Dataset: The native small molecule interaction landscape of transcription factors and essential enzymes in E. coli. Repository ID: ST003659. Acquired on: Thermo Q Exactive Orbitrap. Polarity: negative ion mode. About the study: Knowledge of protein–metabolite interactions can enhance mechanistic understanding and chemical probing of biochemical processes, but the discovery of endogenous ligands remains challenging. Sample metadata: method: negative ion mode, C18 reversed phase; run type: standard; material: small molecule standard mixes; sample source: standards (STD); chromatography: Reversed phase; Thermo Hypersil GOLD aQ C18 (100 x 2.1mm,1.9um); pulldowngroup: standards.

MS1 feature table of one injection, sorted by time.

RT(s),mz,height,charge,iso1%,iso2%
181,252.979,6.7e4,-,-,-
181,154.065,4.9e4,-,-,-
181,448.819,4.8e4,-,-,-
181,374.851,4.1e4,-,-,-
181,297.955,3.5e4,-,-,-
181,194.930,3.5e4,-,-,-
181,240.962,3.4e4,-,-,-
181,253.144,3.4e4,-,-,-
181,168.997,2.7e4,-,-,-
181,377.870,2.3e4,-,-,-
181,450.816,1.9e4,-,-,-
181,318.939,1.8e4,-,-,-
181,286.923,1.8e4,-,-,-
181,372.856,1.6e4,-,-,-
181,399.918,1.5e4,-,-,-
183,254.977,7.0e4,-,-,-
183,538.764,2.8e4,-,-,-
183,552.778,2.3e4,-,-,-
183,508.803,2.3e4,-,-,-
183,221.932,1.9e4,-,-,-
183,476.867,1.8e4,-,-,-
183,159.102,1.6e4,-,-,-
183,224.984,1.5e4,-,-,-
184,313.148,9.7e4,-,-,-
184,522.819,3.7e4,-,-,-
184,239.035,3.2e4,-,-,-
184,426.831,2.4e4,-,-,-
184,327.145,1.8e4,-,-,-
184,312.864,1.5e4,-,-,-
185,464.796,5.7e4,-,-,-
185,232.098,5.5e4,-,-,-
185,384.934,3.7e4,-,-,-
185,522.785,3.3e4,-,-,-
185,240.124,3.1e4,-,-,-
185,285.134,2.4e4,-,-,-
185,456.905,2.2e4,-,-,-
185,360.950,2.1e4,-,-,-
185,550.835,2.0e4,-,-,-
185,440.811,1.9e4,-,-,-
185,280.932,1.5e4,-,-,-
186,410.932,7.9e4,-,-,-
186,550.781,5.4e4,-,-,-
186,500.878,4.9e4,-,-,-
186,356.940,4.7e4,-,-,-
186,151.039,3.2e4,-,-,-
186,512.895,3.1e4,-,-,-
186,532.850,3.1e4,-,-,-
186,336.999,2.7e4,-,-,-
186,330.956,2.4e4,-,-,-
186,171.138,1.6e4,-,-,-
186,332.875,1.5e4,-,-,-
187,382.937,7.0e4,-,-,-
187,325.148,7.0e4,-,-,-
187,211.097,5.7e4,-,-,-
187,488.831,4.4e4,-,-,-
187,281.975,3.8e4,-,-,-
187,472.883,3.4e4,-,-,-
187,354.942,3.3e4,-,-,-
187,329.067,2.3e4,-,-,-
187,284.268,2.2e4,-,-,-
187,269.139,1.8e4,-,-,-
187,470.788,1.6e4,-,-,-
188,293.046,8.4e4,-,-,-
188,284.024,7.4e4,-,-,-
188,214.002,5.5e4,-,-,-
188,395.161,4.3e4,-,-,-
188,362.056,3.9e4,-,-,-
188,444.888,2.5e4,-,-,-
188,412.929,2.4e4,-,-,-
188,343.140,1.9e4,-,-,-
188,484.837,1.8e4,-,-,-
188,284.925,1.8e4,-,-,-
189,373.987,7.6e4,-,-,-
189,447.987,5.8e4,-,-,-
189,461.219,5.6e4,-,-,-
189,356.073,4.7e4,-,-,-
189,302.052,4.3e4,-,-,-
189,345.992,3.5e4,-,-,-
189,165.040,3.0e4,-,-,-
189,346.935,2.7e4,-,-,-
189,185.081,1.9e4,-,-,-
189,386.004,1.7e4,-,-,-
190,401.982,1.2e5,-,-,-
190,244.029,1.0e5,-,-,-
190,355.119,2.8e4,-,-,-
190,531.940,2.2e4,-,-,-
191,156.051,5.7e4,-,-,-
191,379.130,4.5e4,-,-,-
191,255.055,3.3e4,-,-,-
191,283.025,2.8e4,-,-,-
192,556.867,2.7e4,-,-,-
192,222.899,1.6e4,-,-,-
192,724.712,1.5e4,-,-,-
193,225.059,2.6e4,-,-,-
193,252.937,2.2e4,-,-,-
193,395.877,2.1e4,-,-,-
194,204.052,1.2e5,-,-,-
194,185.117,1.1e5,-,-,-
194,257.139,1.0e5,-,-,-
194,241.073,9.2e4,-,-,-
